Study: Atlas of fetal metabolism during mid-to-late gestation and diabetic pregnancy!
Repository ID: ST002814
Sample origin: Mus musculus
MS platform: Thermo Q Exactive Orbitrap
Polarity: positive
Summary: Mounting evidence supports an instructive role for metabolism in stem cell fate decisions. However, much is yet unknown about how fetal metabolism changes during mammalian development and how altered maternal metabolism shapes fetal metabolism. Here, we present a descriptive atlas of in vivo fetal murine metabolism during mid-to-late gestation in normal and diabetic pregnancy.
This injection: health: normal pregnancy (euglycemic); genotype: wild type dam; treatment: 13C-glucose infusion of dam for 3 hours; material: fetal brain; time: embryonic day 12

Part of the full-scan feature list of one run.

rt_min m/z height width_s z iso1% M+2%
18.88 522.7686 6.7e4 27 - - -
18.88 198.9222 6.2e4 62 - - -
18.88 382.7943 5.9e4 27 - - -
18.88 362.8102 5.7e4 24 - - -
18.88 378.7841 5.4e4 24 - - -
18.88 398.7684 5.4e4 31 - - -
18.88 538.7426 4.4e4 28 - - -
18.88 338.8045 4.3e4 27 - - -
18.88 354.7784 3.8e4 27 - - -
18.88 440.7842 3.6e4 24 - - -
18.88 560.7242 3.5e4 34 - - -
18.88 624.7225 3.4e4 58 1 36 37
18.88 160.8482 3.2e4 14 - - -
18.88 544.7505 3.2e4 38 - - -
18.88 462.7661 3.2e4 31 - - -
18.88 160.9082 2.8e4 17 - - -
18.88 424.8105 2.7e4 24 - - -
18.88 160.8953 2.7e4 27 - - -
18.88 524.7664 2.6e4 27 - - -
18.88 164.8971 2.5e4 31 - - -
18.88 540.7404 2.2e4 24 - - -
18.88 640.6966 2.1e4 59 1 44 60
18.88 400.7664 2.0e4 24 - - -
18.88 562.7221 2.0e4 24 - - -
18.88 844.6182 1.8e4 38 - - -
18.88 828.6444 1.8e4 34 - - -
18.88 98.9260 1.7e4 24 - - -
18.88 356.7762 1.6e4 24 - - -
18.88 944.5753 1.6e4 31 - - -
18.88 370.7524 1.5e4 24 - - -
18.88 340.8027 1.5e4 24 - - -
18.88 782.6167 1.5e4 38 - - -
18.88 846.6164 1.4e4 31 - - -
18.88 160.8921 1.3e4 31 - - -
18.88 420.7504 1.3e4 62 - - -
18.88 498.7246 1.3e4 35 - - -
18.88 726.6823 1.2e4 31 - - -
18.88 725.6829 1.1e4 28 - - -
18.88 81.9882 1.1e4 24 - - -
18.88 634.7140 1.1e4 31 - - -
18.88 582.7059 1.1e4 48 - - -
18.88 112.9312 1.0e4 93 - - -
18.88 824.6345 9.8e3 52 - - -
18.88 598.6797 9.7e3 52 - - -
18.88 78.9636 9.5e3 24 - - -
18.88 160.9283 9.4e3 27 - - -
18.88 250.0365 9.4e3 58 - - -
18.88 795.6382 8.4e3 24 - - -
18.88 351.0978 8.3e3 24 - - -
18.88 380.7821 8.3e3 14 - - -
18.88 784.6474 7.8e3 35 - - -
18.88 702.6700 7.8e3 52 - - -
18.88 139.9775 7.5e3 83 - - -
18.88 81.0174 7.2e3 593 - - -
18.88 826.6367 6.8e3 28 - - -
18.88 803.6256 6.7e3 24 - - -
18.88 552.7366 5.7e3 35 - - -
18.94 314.7861 1.4e5 24 - - -
18.94 288.0056 1.1e5 58 - - -
18.94 460.7683 9.5e4 24 - - -
18.94 476.7423 5.2e4 31 - - -
18.94 316.7841 5.2e4 24 - - -
18.94 638.6979 5.0e4 55 - - -
18.94 176.9375 5.0e4 24 - - -
18.94 232.0395 4.9e4 72 - - -
18.94 176.8999 4.7e4 21 - - -
18.94 160.9546 4.4e4 24 - - -
18.94 160.9227 4.2e4 27 - - -
18.94 660.6800 4.0e4 58 1 24 56
18.94 240.8728 3.8e4 24 - - -
18.94 94.9544 3.7e4 24 - - -
18.94 94.9397 3.4e4 21 - - -
18.94 137.9799 3.2e4 96 - - -
18.94 176.8512 2.9e4 35 - - -
18.94 722.6791 2.7e4 28 - - -
18.94 94.9060 2.6e4 28 - - -
18.94 160.8804 2.5e4 35 - - -
18.94 414.7425 2.5e4 28 - - -
18.94 760.6358 2.4e4 58 - - -
18.94 478.7404 2.3e4 59 - - -
18.94 706.7054 2.3e4 31 - - -
18.94 421.1717 2.2e4 82 - - -
18.94 806.6619 1.9e4 34 - - -
18.94 762.6344 1.6e4 52 - - -
18.94 676.6537 1.5e4 55 - - -
18.94 576.6977 1.5e4 59 - - -
18.94 738.6525 1.5e4 59 - - -
18.94 822.6361 1.5e4 55 - - -
18.94 273.0724 1.5e4 55 - - -
18.94 724.6786 1.4e4 55 - - -
18.94 176.8425 1.3e4 21 - - -
18.94 860.5920 1.3e4 52 - - -
18.94 633.7150 1.3e4 38 - - -
18.94 160.8728 1.2e4 24 - - -
18.94 675.7055 1.2e4 31 - - -
18.94 946.5724 1.2e4 35 - - -
18.94 280.8266 1.2e4 24 - - -
18.94 678.6512 1.1e4 55 - - -
18.94 178.9365 1.1e4 14 - - -
18.94 734.6695 1.1e4 31 - - -
18.94 703.6697 1.1e4 24 - - -
18.94 78.9745 1.1e4 30 - - -
18.94 683.6922 1.1e4 41 - - -
18.94 808.6598 1.0e4 31 - - -
18.94 602.7146 1.0e4 38 - - -
18.94 692.6789 9.9e3 48 - - -
18.94 682.6609 9.8e3 52 - - -
18.94 733.6703 9.6e3 28 - - -
18.94 350.0055 9.3e3 48 - - -
18.94 753.6471 9.3e3 24 - - -
18.94 260.8979 9.0e3 72 - - -
18.94 930.5969 9.0e3 28 - - -
18.94 740.6523 8.9e3 52 - - -
18.94 159.9583 8.8e3 31 - - -
18.94 200.9204 8.6e3 38 - - -
18.94 351.1300 8.6e3 89 - - -
18.94 436.7234 8.5e3 52 - - -
18.94 302.8084 8.1e3 17 - - -
18.94 717.6963 7.4e3 31 - - -
18.94 664.6774 7.0e3 38 - - -
18.94 154.9174 6.5e3 72 - - -
19.00 277.0937 7.2e4 79 1 14 -
19.00 644.7063 4.4e4 41 1 29 44
19.00 176.8836 2.8e4 21 - - -
19.00 157.9791 1.9e4 69 - - -
19.00 290.0035 1.6e4 58 - - -
19.00 250.0927 1.3e4 27 - - -
19.00 245.9780 1.2e4 45 - - -
19.00 250.0634 1.1e4 41 - - -
19.00 684.6913 1.0e4 31 - - -
19.00 653.6923 9.4e3 28 - - -
19.00 798.5911 8.7e3 52 - - -
19.00 611.7006 7.9e3 48 - - -
19.00 794.6379 7.6e3 21 - - -
19.00 133.9791 6.9e3 55 - - -
19.00 853.6027 6.2e3 24 - - -
19.05 172.9189 3.6e4 75 - - -
19.05 153.9573 2.0e4 96 - - -
19.05 862.5901 1.1e4 52 - - -
19.05 118.1002 6.9e3 188 - - -
19.05 603.7142 6.6e3 31 - - -
19.05 200.1830 6.3e3 226 - - -
19.11 94.9195 2.1e4 31 - - -
19.11 250.0057 1.3e4 48 - - -
19.11 592.7228 6.5e3 48 - - -
19.11 591.7236 6.4e3 31 - - -
19.22 212.0590 4.2e4 38 - - -
19.29 250.1553 9.6e3 48 - - -
19.29 118.1202 7.6e3 150 - - -
19.29 171.1716 6.1e3 125 - - -
19.35 147.1681 5.5e3 170 - - -
19.35 568.7099 4.9e3 24 - - -
19.40 250.0947 8.5e3 38 - - -
19.40 156.9802 5.1e3 24 - - -
19.46 212.1265 4.7e4 21 - - -
19.46 250.0637 6.3e3 27 - - -
19.46 145.0967 5.7e3 209 - - -
19.46 200.1639 5.0e3 177 - - -
19.46 177.0541 5.0e3 108 - - -
19.46 198.0062 4.8e3 27 - - -
19.51 520.6927 6.8e3 34 - - -
19.51 578.6954 6.8e3 28 - - -
19.51 129.0656 4.7e3 41 - - -
19.51 840.6081 4.3e3 20 - - -
19.57 254.8640 2.5e4 41 - - -
19.57 336.8092 1.7e4 48 - - -
19.57 290.8309 1.4e4 37 - - -
19.57 454.7227 9.6e3 34 - - -
19.57 418.7544 9.6e3 34 - - -
19.57 402.7808 7.6e3 41 - - -
19.57 838.6095 7.3e3 48 - - -
19.57 118.0818 3.6e3 24 - - -
19.63 332.7874 1.3e4 30 - - -
19.63 372.7767 1.1e4 34 - - -
19.63 536.6663 5.9e3 20 - - -
19.63 228.8848 5.4e3 20 - - -
19.63 280.8434 5.3e3 20 - - -
19.63 256.8618 5.2e3 17 - - -
19.63 421.3198 3.8e3 24 - - -
19.68 234.8646 1.7e4 34 - - -
19.68 438.7486 1.0e4 41 - - -
19.68 236.8625 8.5e3 30 - - -
19.68 387.9617 6.4e3 31 - - -
19.74 250.8424 2.2e4 37 - - -
19.74 320.8355 1.2e4 75 - - -
19.74 212.8513 1.2e4 37 - - -
19.74 332.8406 1.1e4 30 - - -
19.74 358.8003 6.1e3 17 - - -
19.74 294.8848 5.8e3 24 - - -
19.74 292.8291 5.8e3 20 - - -
19.74 252.8403 5.1e3 24 - - -
19.80 194.8764 2.5e4 44 - - -
19.80 152.9197 2.4e4 83 - - -
19.80 274.8573 1.5e4 41 - - -
19.80 316.8141 1.4e4 34 - - -
19.80 356.8024 1.3e4 37 - - -
19.80 250.8959 1.0e4 41 - - -
19.80 410.8178 1.0e4 27 - - -
19.80 212.1195 8.9e3 20 - - -
19.80 235.9023 6.6e3 27 - - -
19.80 371.9881 6.4e3 17 - - -
19.80 276.8552 5.8e3 13 - - -
19.80 282.8797 5.4e3 37 - - -
19.80 212.9111 5.0e3 24 - - -
19.80 160.8787 4.4e3 20 - - -
19.80 398.8134 4.0e3 13 - - -
19.85 218.8908 2.9e4 31 - - -
19.85 238.8903 1.9e4 86 - - -
19.85 174.8954 9.5e3 79 - - -
19.85 422.7746 8.4e3 20 - - -
19.85 316.8669 8.1e3 27 - - -
19.85 212.9403 8.0e3 42 - - -
19.85 328.8730 6.2e3 24 - - -
19.85 492.7650 4.6e3 20 - - -
19.91 266.8646 2.8e4 28 - - -
19.91 234.8691 2.6e4 24 - - -
19.91 258.8834 1.5e4 24 - - -
19.91 211.9566 1.3e4 45 - - -
19.91 394.8446 1.2e4 31 - - -
19.91 328.8643 1.1e4 28 - - -
19.91 196.8777 9.3e3 31 - - -
19.91 220.8890 8.5e3 31 - - -
19.91 372.8621 7.7e3 24 - - -
19.91 516.8407 5.0e3 13 - - -
19.97 212.1265 5.6e4 28 - - -
19.97 142.0261 3.2e4 52 - - -
19.97 272.0319 1.8e4 38 - - -
19.97 300.8403 1.2e4 24 - - -
19.97 234.9219 1.1e4 35 - - -
19.97 158.9215 1.0e4 38 - - -
19.97 290.9168 1.0e4 38 - - -
19.97 235.9561 1.0e4 41 - - -
19.97 222.9166 1.0e4 35 - - -
19.97 454.8112 8.3e3 24 - - -
19.97 313.9325 6.4e3 25 - - -
19.97 278.9111 6.4e3 31 - - -
19.97 244.9245 5.7e3 24 - - -
19.97 350.8467 5.7e3 21 - - -
19.97 468.2418 5.4e3 202 - - -
19.97 322.9013 5.3e3 28 - - -
19.97 260.8813 4.7e3 14 - - -
19.97 182.9485 4.2e3 18 - - -
20.02 184.9195 5.3e4 38 - - -
20.02 212.0643 2.5e4 18 - - -
20.02 178.9024 2.3e4 42 - - -
20.02 136.9458 2.2e4 42 - - -
20.02 289.9329 1.7e4 38 - - -
20.02 312.8988 1.2e4 38 - - -
20.02 219.9288 1.2e4 42 - - -
20.02 356.8884 1.1e4 42 - - -
20.02 228.0060 7.7e3 35 - - -
20.02 218.0416 6.4e3 31 - - -
20.02 406.8500 5.6e3 18 - - -
20.02 312.0242 5.4e3 14 - - -
20.02 201.1589 5.2e3 62 - - -
20.02 152.9233 4.8e3 14 - - -
20.02 169.0854 3.9e3 60 - - -
20.09 209.0682 7.7e4 83 1 9 8
20.09 202.9173 3.1e4 35 - - -
20.09 218.8950 2.6e4 42 - - -
20.09 434.8661 1.1e4 35 - - -
20.09 390.8758 1.1e4 49 - - -
20.09 284.8660 9.9e3 42 - - -
20.09 180.9036 9.9e3 38 - - -
20.09 308.8808 6.8e3 28 - - -
20.09 312.8904 6.7e3 46 - - -
20.09 204.9149 6.1e3 25 - - -
20.09 266.9059 5.0e3 25 - - -
20.09 216.1224 4.5e3 60 - - -
20.09 189.1480 4.1e3 52 - - -
20.09 300.8934 3.9e3 18 - - -
20.09 180.1013 3.9e3 14 - - -
20.15 212.0150 4.5e4 18 - - -
20.15 242.9095 1.4e4 32 - - -
20.15 250.8906 1.2e4 35 - - -
20.15 438.8375 1.0e4 98 - - -
20.15 367.9099 9.9e3 53 - - -
20.20 171.1200 3.9e3 28 - - -
20.20 160.1076 3.6e3 28 - - -
20.26 378.8724 9.8e3 164 - - -
20.26 440.8339 4.0e3 28 - - -
20.26 167.1466 3.7e3 21 - - -
20.32 212.0806 2.0e4 115 - - -
20.32 274.9352 5.2e3 74 - - -
20.38 257.1516 2.1e4 38 - - -
20.38 212.1387 1.4e4 28 - - -
20.38 134.0808 5.1e3 192 - - -
20.44 168.9455 4.6e4 171 - - -
20.44 140.9711 2.4e4 157 - - -
20.44 212.0536 1.6e4 98 - - -
20.44 184.9608 7.3e3 157 - - -
20.44 128.0704 6.1e3 212 - - -
20.44 201.1230 4.8e3 94 - - -
20.44 113.0709 4.1e3 25 - - -
20.49 128.9533 9.4e4 178 - - -
20.49 142.9477 2.1e4 171 - - -
20.49 218.9478 1.9e4 161 - - -
20.49 164.9295 1.3e4 164 - - -
20.49 406.8858 8.6e3 150 - - -
20.49 220.9244 5.4e3 153 - - -
20.49 279.0921 4.7e3 25 - - -
20.49 358.8867 4.6e3 56 - - -
20.56 206.9432 7.9e3 157 - - -
20.56 144.0426 6.9e3 181 - - -
20.56 423.1811 5.2e3 77 - - -
20.56 223.9535 5.1e3 147 - - -
20.56 112.0757 4.0e3 46 - - -
20.56 200.9502 4.0e3 35 - - -
20.56 226.1067 3.8e3 28 - - -
20.56 161.9983 3.7e3 35 - - -
20.56 314.1779 3.7e3 28 - - -
20.56 175.1073 3.3e3 39 - - -
20.61 212.0607 6.8e4 84 1 7 -
20.61 212.1049 4.8e4 181 - - -
20.61 297.9589 3.0e4 181 - - -
20.61 226.9356 1.6e4 160 - - -
20.61 362.8963 9.3e3 154 - - -
20.61 102.0131 8.4e3 219 - - -
20.61 384.9038 7.7e3 154 - - -
20.61 321.9116 6.3e3 178 - - -
20.61 198.9611 6.2e3 154 - - -
20.61 250.9324 5.7e3 136 - - -
20.61 239.1481 4.8e3 94 - - -
20.61 462.1442 4.8e3 56 - - -
20.61 187.1071 4.7e3 32 - - -
20.61 204.1591 4.1e3 60 - - -
20.61 189.1224 4.0e3 49 - - -
20.61 352.9197 4.0e3 105 - - -
20.61 217.0812 3.7e3 28 - - -
20.67 340.9144 2.0e4 160 - - -
20.67 212.1204 9.0e3 42 - - -
20.67 262.9371 8.2e3 154 - - -
20.67 437.8969 7.1e3 150 - - -
20.67 164.0912 6.7e3 212 - - -
20.67 180.9635 6.3e3 154 - - -
20.67 292.9070 5.3e3 98 - - -
20.67 275.9771 5.1e3 140 - - -
20.67 104.0591 4.3e3 46 - - -
20.67 161.0497 4.3e3 105 - - -
20.67 135.0801 4.1e3 70 - - -
20.67 313.9819 4.0e3 25 - - -
20.73 257.1516 2.0e4 32 - - -
20.73 212.0699 9.8e3 38 - - -
20.73 359.9204 8.4e3 157 - - -
20.73 458.8839 5.8e3 133 - - -
20.73 419.8908 5.1e3 139 - - -
20.73 370.2321 4.6e3 129 - - -
20.73 253.1465 4.4e3 81 - - -
20.78 162.0701 1.5e4 205 - - -
20.78 422.8624 1.1e4 168 - - -
20.78 106.9716 6.7e3 164 - - -
20.78 316.9899 5.3e3 143 - - -
20.78 177.1481 5.1e3 129 - - -
20.78 113.0597 3.5e3 35 - - -
20.85 212.0118 6.6e4 122 - - -
20.85 296.9249 2.5e4 167 - - -
20.85 228.9500 9.2e3 164 - - -
20.85 187.9444 7.2e3 150 - - -
20.85 171.0527 4.6e3 98 - - -
20.85 524.8553 4.5e3 21 - - -
20.85 199.0138 4.3e3 157 - - -
20.85 174.1484 3.5e3 60 - - -
20.91 198.0004 3.3e4 188 - - -
20.91 219.9821 3.3e4 161 - - -
20.91 178.9681 1.3e4 150 - - -
20.91 306.9272 6.8e3 150 - - -
20.91 186.0449 4.6e3 146 - - -
20.91 288.1946 3.6e3 28 - - -
20.96 212.0090 2.3e4 32 - - -
20.96 538.8377 6.7e3 143 - - -
20.96 245.0191 6.3e3 150 - - -
20.96 282.9241 6.2e3 147 - - -
20.96 299.9551 4.4e3 147 - - -
20.96 112.0757 4.2e3 21 - - -
20.96 312.9989 4.1e3 32 - - -
21.02 212.0498 1.4e4 28 - - -
21.02 202.0680 9.6e3 160 - - -
21.02 84.0811 5.4e3 202 - - -
21.02 240.9177 4.3e3 38 - - -
21.08 418.8915 2.4e4 177 - - -
21.08 142.0052 2.1e4 164 - - -
21.08 240.0472 6.7e3 171 - - -
21.08 263.9598 4.0e3 52 - - -
21.08 100.0395 3.7e3 17 - - -
21.14 374.9018 2.6e4 173 - - -
21.14 257.1505 1.7e4 35 - - -
21.14 156.0022 1.1e4 161 - - -
21.14 118.0055 7.1e3 154 - - -
21.14 118.0521 6.6e3 63 - - -
21.14 298.9208 4.3e3 63 - - -
21.14 205.1178 4.1e3 88 - - -
21.14 421.3203 3.6e3 52 - - -
21.20 212.1783 6.0e4 42 - - -
21.20 120.0235 1.6e4 209 - - -
21.20 196.9663 1.1e4 161 - - -
21.20 212.1167 8.9e3 81 - - -
21.20 223.9792 4.4e3 91 - - -
21.20 239.0132 4.4e3 81 - - -
21.25 222.9456 7.5e3 161 - - -
21.31 212.1287 5.5e4 18 - - -
